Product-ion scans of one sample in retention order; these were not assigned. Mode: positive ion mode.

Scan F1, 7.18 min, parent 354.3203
strong (>30%): 331.3010
medium (5-30%): 314.2912 77.0064 352.3733 147.0845 226.1310 261.2196 169.1969 336.3128 101.0494 117.0800 247.2453 131.0806 112.0527

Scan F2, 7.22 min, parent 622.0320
strong (>30%): 622.0298 620.4103
medium (5-30%): 476.0020 558.0135 619.3931 539.9960 171.1784 545.4017 455.9843 478.0009 428.7246 191.9789 133.0879 290.0038

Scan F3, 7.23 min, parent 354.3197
strong (>30%): 354.3210 331.3014
medium (5-30%): 111.1156 131.0864 117.0760 153.1670 228.0838 332.3205 295.2790 115.0401 351.1915 334.1713 197.0215 199.0357

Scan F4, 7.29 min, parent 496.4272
strong (>30%): 283.1735 284.1770
medium (5-30%): 479.3894 133.0852 89.0605 177.1153
weak (<5%): 89.0843 265.1608 283.2558 432.2523 90.0652 81.0325 221.1732 494.3841

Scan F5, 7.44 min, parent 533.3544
strong (>30%): 533.3519 235.1531 531.3712
medium (5-30%): 117.0924 118.0941 133.0827 128.1523 475.3033 263.1774 512.3451 475.3288 100.0728 101.0598 515.3983

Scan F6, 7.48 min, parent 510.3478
strong (>30%): 510.3418
medium (5-30%): 177.1065 103.0732 133.0856 365.3261 228.1742 264.1990 217.9465 449.2693 499.8510 173.1175 307.2030
weak (<5%): 177.1518 205.1502

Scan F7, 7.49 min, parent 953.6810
strong (>30%): 953.6682
weak (<5%): 949.7137 950.7167 193.0535 326.9981 699.0629 700.8223 554.5556 333.9603 659.2959 628.3999 343.2506 656.3244 514.3813

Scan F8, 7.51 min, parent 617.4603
strong (>30%): 617.4547
medium (5-30%): 295.1724 615.3961 161.1249 615.4244 127.1495 251.1769 102.0745 580.3425 338.2415 221.1628 210.1454 489.3290 345.0555

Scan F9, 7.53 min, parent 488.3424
strong (>30%): 488.3360
medium (5-30%): 196.1246 486.3302 89.0750 147.1017 477.8750 418.7092 405.3512 111.1187 303.2533 357.2115 453.3138 163.1489 254.8165

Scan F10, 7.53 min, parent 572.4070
strong (>30%): 229.2197 133.0847 230.2171 569.3967 185.1242 289.1593 515.3909 329.2045 350.2868 403.2292 185.1894 191.1453 431.2530 216.1333

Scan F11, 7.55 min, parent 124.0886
strong (>30%): 124.0869
medium (5-30%): 105.9575 116.9723

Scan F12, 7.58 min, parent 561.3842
strong (>30%): 561.3836 559.4131
medium (5-30%): 191.1228 133.0845 87.0795 347.2033 103.0729 303.2015 386.2444 532.3302
weak (<5%): 229.2202 233.1865 189.1496 177.1141

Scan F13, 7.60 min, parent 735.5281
strong (>30%): 735.5221
medium (5-30%): 733.5151 488.3293 178.1307
weak (<5%): 239.1378 634.4396 650.9420 650.9105 445.2830 382.2797 585.3811 256.8322 303.2304 687.4747

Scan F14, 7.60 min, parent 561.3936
strong (>30%): 561.3855
medium (5-30%): 559.3901 559.4230 174.1207 229.2190 101.0589 191.1316 196.1571 153.0478 230.2265 411.3173 177.1086 215.2041 460.3188

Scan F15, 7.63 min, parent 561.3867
strong (>30%): 561.3796 559.4156
medium (5-30%): 101.0996 365.2546 229.1741 272.2089 283.2570 101.0582 558.3931 266.1741 558.8650 128.1514 123.1165 445.1527

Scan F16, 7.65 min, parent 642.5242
strong (>30%): 515.3919 177.1056 125.1325 178.1209 559.4120 186.1324 379.8880 257.2403 507.1126 178.0288 137.0073 196.8705 95.0806 203.1627

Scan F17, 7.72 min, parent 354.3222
strong (>30%): 354.3181 331.3017
medium (5-30%): 313.2846 147.0849 332.3087 101.0420 111.0598 147.1032 102.0657
weak (<5%): 188.1024 194.1654 295.2804 327.1889 334.8819

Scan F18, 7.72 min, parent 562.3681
strong (>30%): 560.1315 559.1330 559.4133 562.3652 101.0582
medium (5-30%): 560.4178 559.3677 315.1368 145.0843 407.3130 184.1988 177.1100 307.2587 147.0998

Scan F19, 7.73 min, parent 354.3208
strong (>30%): 354.3188 331.3042
medium (5-30%): 313.2932 101.0407 332.3102 217.1905 163.1199 147.0865 107.0561 336.3071 103.0583 102.0530 301.9742 331.2645

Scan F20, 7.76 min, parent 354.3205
strong (>30%): 354.3178 331.2997
medium (5-30%): 99.0617 113.0767 313.2919 336.3029 352.2885 314.2948 313.2481 117.0751 236.9874
weak (<5%): 156.1062 313.3239 147.0807

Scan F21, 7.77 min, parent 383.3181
strong (>30%): 381.3220 80.9467 107.0506 125.1089 317.1541 172.9920 321.3197 196.8729
medium (5-30%): 228.0225 338.3438 144.9830 202.0192 359.1940 186.9836

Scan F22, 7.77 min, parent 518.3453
strong (>30%): 223.0750 178.1216 178.9948 441.3858 516.3420 286.7123 479.7700 265.2042 268.1036 442.3974 121.1075 134.0897 476.1667 198.8636

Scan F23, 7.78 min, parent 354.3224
strong (>30%): 354.3178 331.3039
medium (5-30%): 313.2944 332.3051 314.2993 131.0889 100.0636 99.0558 268.2710
weak (<5%): 307.2134 333.3193 158.9319 113.0235 98.9863

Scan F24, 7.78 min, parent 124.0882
strong (>30%): 124.0872 123.0919
medium (5-30%): 123.9656 124.0493
weak (<5%): 124.1349

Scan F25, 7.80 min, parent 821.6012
strong (>30%): 819.5869 676.9910 819.5190 249.1750 263.2089 817.6412 525.4188 613.2388 708.4337 407.1726 655.1960 322.2970 254.7980 691.5240

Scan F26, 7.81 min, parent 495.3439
strong (>30%): 495.3402 117.0911 133.0845
medium (5-30%): 208.8301 228.1545 307.2080 206.1588 229.2188 158.1127 493.5575 229.1265 157.1223 445.3127 247.1371

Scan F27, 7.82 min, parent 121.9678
strong (>30%): 121.9658 103.9532

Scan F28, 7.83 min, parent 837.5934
strong (>30%): 837.5873
medium (5-30%): 835.5652 133.0871 834.6550
weak (<5%): 771.3843 612.9011 98.1003 753.4616 727.7002 192.0353 833.6701 455.2855 790.5594 229.1987

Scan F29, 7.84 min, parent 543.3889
strong (>30%): 543.3870
medium (5-30%): 133.0849 511.3268 185.1880 164.9213 124.9572 285.1284 421.0607 530.3807 290.2971 131.1055 371.1528 330.2386 191.1271

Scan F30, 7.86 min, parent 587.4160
strong (>30%): 587.4103
medium (5-30%): 95.0892 376.2374 580.4070 101.0602 447.7551 205.1269 128.1547 367.2780 584.4016 308.2432 576.8236 191.1249 496.8513

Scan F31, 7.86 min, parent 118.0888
strong (>30%): 118.0864

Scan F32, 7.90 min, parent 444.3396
strong (>30%): 175.1316 117.0932 115.1131 173.1516
medium (5-30%): 231.1611 327.0004 291.2107 233.1749 402.1320 156.1375 83.0842 161.1218 359.0362 369.2660

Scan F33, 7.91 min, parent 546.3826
strong (>30%): 543.3832 522.3201 383.2749 263.1889 302.1727 298.3450 110.0699 411.2956 133.0908 291.2170 277.2063 198.8601 235.1561 185.1928

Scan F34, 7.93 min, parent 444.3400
strong (>30%): 117.0910 175.1309 115.1124
medium (5-30%): 147.1013 233.1729 387.1561 176.1365 118.0955 291.2306 301.1565 175.1619 232.1529 119.9435 228.1135

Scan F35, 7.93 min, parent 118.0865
strong (>30%): 118.0883
medium (5-30%): 118.0500

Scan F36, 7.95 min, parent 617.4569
strong (>30%): 617.4578
medium (5-30%): 540.8482 343.2098
weak (<5%): 95.0816 205.1541 117.0895 179.0989 101.0587 125.1351 559.8519 147.0976 127.1460 263.1943 554.6772

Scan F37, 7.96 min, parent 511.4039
strong (>30%): 261.2208 319.2667
medium (5-30%): 193.1225 377.3265 262.2251 509.3399 257.1978 185.1982 175.1322 503.3269 271.2693 332.8633 507.3433 508.9878

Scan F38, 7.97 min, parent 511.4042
strong (>30%): 261.2194 319.2574
medium (5-30%): 117.0923 509.8306 262.2202 321.2571 227.1987 194.1536 320.2613 107.0819 257.9939 177.1168 281.8427 101.0531

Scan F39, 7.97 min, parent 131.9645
strong (>30%): 121.9679
medium (5-30%): 103.9590
weak (<5%): 103.7401 105.5392

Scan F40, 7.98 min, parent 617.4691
strong (>30%): 229.1401 615.4388 289.9427 401.3074 269.8463 412.7784 189.1444 615.5837 331.3246 431.2624 219.1004 499.3659 593.1613 257.1745

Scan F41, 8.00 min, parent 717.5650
strong (>30%): 717.5643 715.4823 145.1233 187.1012 714.4905 289.2455 400.1690 352.7985 301.1727 89.0625 649.5212 402.9725 117.0940
medium (5-30%): 714.5302

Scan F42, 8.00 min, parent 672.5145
strong (>30%): 672.5097 670.9544
medium (5-30%): 670.4634 127.1522 235.1701 149.1091 669.4272
weak (<5%): 510.8278 670.5448 341.2211 147.1093 187.1323 554.3651 283.2686

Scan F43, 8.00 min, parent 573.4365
strong (>30%): 573.4403 103.0717 249.1649 115.1133 541.8843 235.1525 571.5281 215.1658 145.1210 228.1246
medium (5-30%): 430.9277 509.9640 243.2278 322.2881

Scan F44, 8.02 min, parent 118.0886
strong (>30%): 118.0873
medium (5-30%): 117.1071 117.0686

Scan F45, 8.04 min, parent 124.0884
strong (>30%): 124.0878
medium (5-30%): 123.9670
weak (<5%): 124.0151 124.0430 123.0903

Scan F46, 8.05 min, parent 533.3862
strong (>30%): 533.3842 531.3603
medium (5-30%): 528.3702 364.3185 99.0792 247.1940 393.2138 493.2471 214.1081 226.9267 351.2401 428.3098 117.0831 257.1341

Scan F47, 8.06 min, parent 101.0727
strong (>30%): 101.0716
medium (5-30%): 101.1062

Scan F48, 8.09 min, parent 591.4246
strong (>30%): 591.4186
medium (5-30%): 588.4493 323.2485 321.2238 213.2257
weak (<5%): 213.1029 285.2529 329.1902 355.2537 589.4429 147.1047 177.1122 161.1192 275.2002

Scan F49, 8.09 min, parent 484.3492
strong (>30%): 173.1533 117.0911 115.1124 174.1497 243.1761 438.0522 251.1881 193.1341 305.1104
medium (5-30%): 101.0971 184.8922 231.1931 113.1277 324.7212

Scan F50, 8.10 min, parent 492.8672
strong (>30%): 117.0923 173.1551 115.1136 272.1981 330.7399 271.1496 243.1731 273.1680 443.3178 172.9768 101.0793 490.2795
medium (5-30%): 82.0364 133.0861

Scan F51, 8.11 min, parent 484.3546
strong (>30%): 173.1529
medium (5-30%): 231.1931 115.1141 81.0347 214.1543 117.0967 347.2777 369.2624 429.2870 371.2455 175.1322 329.2236 272.7048 234.1741

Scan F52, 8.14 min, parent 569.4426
strong (>30%): 261.2194 319.2613
medium (5-30%): 566.6260 127.1506 566.5811 567.6193 87.0450 151.0986 528.8656 101.0973 117.0931 321.2711 142.0872 176.1170

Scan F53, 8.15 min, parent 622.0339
strong (>30%): 622.0303
medium (5-30%): 619.9233 477.9912 475.9890 242.8484 620.0646 539.9957 558.0141 246.9266 351.9500 247.9307 619.4377 620.4017 145.1232

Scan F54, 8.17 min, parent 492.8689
strong (>30%): 115.1107 81.0340 485.3438 173.1569 484.3471 231.1961 431.1674 387.2719 242.2625 243.2150 389.2462 167.0831 365.2589 414.9776

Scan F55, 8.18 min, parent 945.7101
strong (>30%): 115.1137 173.1523 231.1966 289.2258
medium (5-30%): 256.8224 943.9752 366.2912 174.1523 890.5917 919.1230 317.8724 289.2494 233.1747 228.1174

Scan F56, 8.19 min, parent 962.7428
strong (>30%): 173.1535 115.0735 359.0203
medium (5-30%): 753.7269 147.0990 619.4014 474.2708 923.6054 589.9636 394.2893 302.2747 794.5854 708.4195 960.9333

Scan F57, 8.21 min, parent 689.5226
strong (>30%): 689.5164
medium (5-30%): 175.1310 228.1799 117.0898 159.1438 621.4006 331.7241 215.1373 686.1427 686.9233 101.0622 432.2720 683.4113 189.1452

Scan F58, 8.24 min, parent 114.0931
strong (>30%): 114.0948
medium (5-30%): 113.0715 113.9588

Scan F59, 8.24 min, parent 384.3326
strong (>30%): 382.3235 189.1108 344.3273 198.8651 326.3306 215.0814 367.3152

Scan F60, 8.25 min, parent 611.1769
strong (>30%): 371.1007 355.0697 372.1024 373.1008 356.0740 267.0000 223.0646
medium (5-30%): 281.0531 341.0203 445.1205 286.0072 285.0078 299.0574 185.1872

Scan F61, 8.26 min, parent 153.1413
strong (>30%): 153.1388
medium (5-30%): 153.0831 153.1084 152.0815

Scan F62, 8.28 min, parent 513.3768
strong (>30%): 173.1550 175.1320 115.1105 81.0326 228.1201 429.2815
medium (5-30%): 234.1784 117.0915 313.1938 398.2712 231.1911 350.2631 164.9081 369.2533

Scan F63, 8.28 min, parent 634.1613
strong (>30%): 374.1122 287.0027 253.1474 220.1685 282.0550 284.2617 303.1974 270.0498 299.0556 359.0746 632.4194 576.3775 133.0845 138.9077

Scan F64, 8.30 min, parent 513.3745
strong (>30%): 173.1530 115.1119 117.0913 369.2632 81.0320 347.2754 231.1976 289.2411
medium (5-30%): 174.1546 371.2481 235.1849 118.0947 445.3056 243.1748

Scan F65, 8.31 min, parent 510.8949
strong (>30%): 117.0919 115.1111 173.1559 231.1961 347.2827
medium (5-30%): 81.0295 175.1315 429.2787 191.1741 232.1905 427.3108 174.1566 508.5772 289.2393

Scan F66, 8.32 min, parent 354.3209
strong (>30%): 354.3212
medium (5-30%): 331.3043 332.3072 99.0619 314.2987 336.3225 147.0809 175.1459
weak (<5%): 185.1729 95.0319 130.0697 352.3575 295.2709 313.2968

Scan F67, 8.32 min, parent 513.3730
strong (>30%): 173.1534 115.1110 214.1525
medium (5-30%): 117.0896 81.0308 231.1981 347.2742 175.1276 289.2368 272.1961 503.3605 301.2226 243.1762 487.3177

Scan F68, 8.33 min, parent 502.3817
strong (>30%): 117.0910 175.1324 173.1554 115.1128
medium (5-30%): 233.1718 101.0967 291.2155 176.1409 350.2627 115.0752 99.0804 135.1039 349.2607 116.1161

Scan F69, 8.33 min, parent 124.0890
strong (>30%): 124.0877
medium (5-30%): 123.9632 123.0913
weak (<5%): 123.9873

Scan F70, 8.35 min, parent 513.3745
strong (>30%): 173.1543 115.1125 231.1956 81.0323
medium (5-30%): 214.1547 347.2794 117.0901 175.1338 174.1557 233.1776 101.0965 485.3407 116.1154 371.2393

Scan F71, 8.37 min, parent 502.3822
strong (>30%): 117.0908 175.1332 115.1122 173.1559 233.1730
medium (5-30%): 309.2237 140.9137 167.0775 117.0684 157.1499 176.1324 115.1529 115.0622 252.1115

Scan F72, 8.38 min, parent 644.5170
strong (>30%): 261.2228 644.5145
medium (5-30%): 587.3107 319.2567 642.3976 262.2242 587.5240 629.4916 308.8251 194.1397 372.1552 118.0789 127.1520 175.1132

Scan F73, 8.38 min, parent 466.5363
strong (>30%): 466.5350
medium (5-30%): 188.0977 214.2536
weak (<5%): 450.8344 296.3322 464.5290 265.1039 434.2908 215.1017 431.0230 378.9720 281.8283 350.9118

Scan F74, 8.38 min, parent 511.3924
strong (>30%): 115.1123 173.1526 231.1939 369.2602 233.1756 509.3598 115.0794 429.2866 487.3201
medium (5-30%): 185.1316 249.2089 215.1252 440.8357 256.8195

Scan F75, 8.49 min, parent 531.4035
strong (>30%): 117.0893 175.1324 115.1112 233.1743 173.1526 291.2118
medium (5-30%): 407.3031 101.0951 99.0808 116.1180 115.0767 349.2594 175.1615 234.1748

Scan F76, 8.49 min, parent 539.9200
strong (>30%): 173.1530 115.1112 117.0891 231.1950
medium (5-30%): 81.0350 214.1501 233.1770 175.1357 101.0953 371.2426 429.2669 369.2531 185.1421 387.2715

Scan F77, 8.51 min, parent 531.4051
strong (>30%): 117.0916 173.1539 175.1326 233.1744 115.1122
medium (5-30%): 291.2115 115.0747 349.2658 176.1360 116.1174 174.1565 101.0965 159.1417 158.1185

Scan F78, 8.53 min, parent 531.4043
strong (>30%): 117.0914 175.1337 173.1543 115.1124 233.1738
medium (5-30%): 176.1350 291.2141 174.1579 407.2950 231.1962 101.0984 158.1179 349.2612 115.0725

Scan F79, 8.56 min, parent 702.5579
strong (>30%): 261.2195 699.4761 262.2208 702.5585
medium (5-30%): 685.5255 700.4690 648.7665 367.2607 389.2552 244.1471 319.2621 117.0934 175.1159 121.0710

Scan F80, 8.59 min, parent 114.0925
strong (>30%): 114.0925

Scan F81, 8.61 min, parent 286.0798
strong (>30%): 228.1253
medium (5-30%): 98.9222 270.1753

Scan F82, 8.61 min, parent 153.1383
strong (>30%): 153.1411
medium (5-30%): 113.1059 124.0827

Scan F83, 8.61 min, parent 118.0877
strong (>30%): 118.0882
medium (5-30%): 100.1153

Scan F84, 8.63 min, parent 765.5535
strong (>30%): 765.5449
medium (5-30%): 762.5881 228.1174
weak (<5%): 169.0826 289.1609 301.7168 180.9987 226.1072 704.4504 719.5191 235.1815 266.1805 434.3032 371.2457

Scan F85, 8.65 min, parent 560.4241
strong (>30%): 173.1514 233.1744 175.1342 117.0896 115.1114 291.2128
medium (5-30%): 176.1362 116.1155 174.1538 349.3006 103.0772 232.1807 231.1722 124.0858

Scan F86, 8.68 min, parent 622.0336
strong (>30%): 622.0328
medium (5-30%): 415.9631 316.9344 351.9577 269.9405 323.2147 334.9417 188.0337 620.3946 558.0302 283.2696 284.1229 413.9758
weak (<5%): 173.1520

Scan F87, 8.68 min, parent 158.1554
strong (>30%): 158.1530 102.0939
medium (5-30%): 99.0596
weak (<5%): 155.8777

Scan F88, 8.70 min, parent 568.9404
strong (>30%): 173.1537 115.1121 117.0914 231.1955 214.1538
medium (5-30%): 81.0322 429.2780 175.1311 347.2809 243.1759 233.1768 185.1326 174.1598 289.2341

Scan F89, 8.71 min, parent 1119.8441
strong (>30%): 173.1540 231.1979
medium (5-30%): 115.1121 174.1620 289.2416 347.2780 249.2055 405.3221 463.3757 190.1511 232.1986 290.2362 117.0938 175.1468

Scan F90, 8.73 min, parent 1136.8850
strong (>30%): 231.1926 173.1393 227.1934 720.9497 687.9344 228.1212 401.9994 117.0954 1132.7708 1134.5269 289.2372 521.4071 372.7252 581.4247

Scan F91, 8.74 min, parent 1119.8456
strong (>30%): 173.1537 115.1119 231.1931 347.2767 1119.8479 289.2400
medium (5-30%): 117.0914 174.1570 365.2852 405.3241 778.5065 232.1950 581.4056 116.1157

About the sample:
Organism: Homo sapiens
Acquired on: maXis
Preparation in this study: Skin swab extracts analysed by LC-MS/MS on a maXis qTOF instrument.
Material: skin swab extract
Study: skin swabs
MassIVE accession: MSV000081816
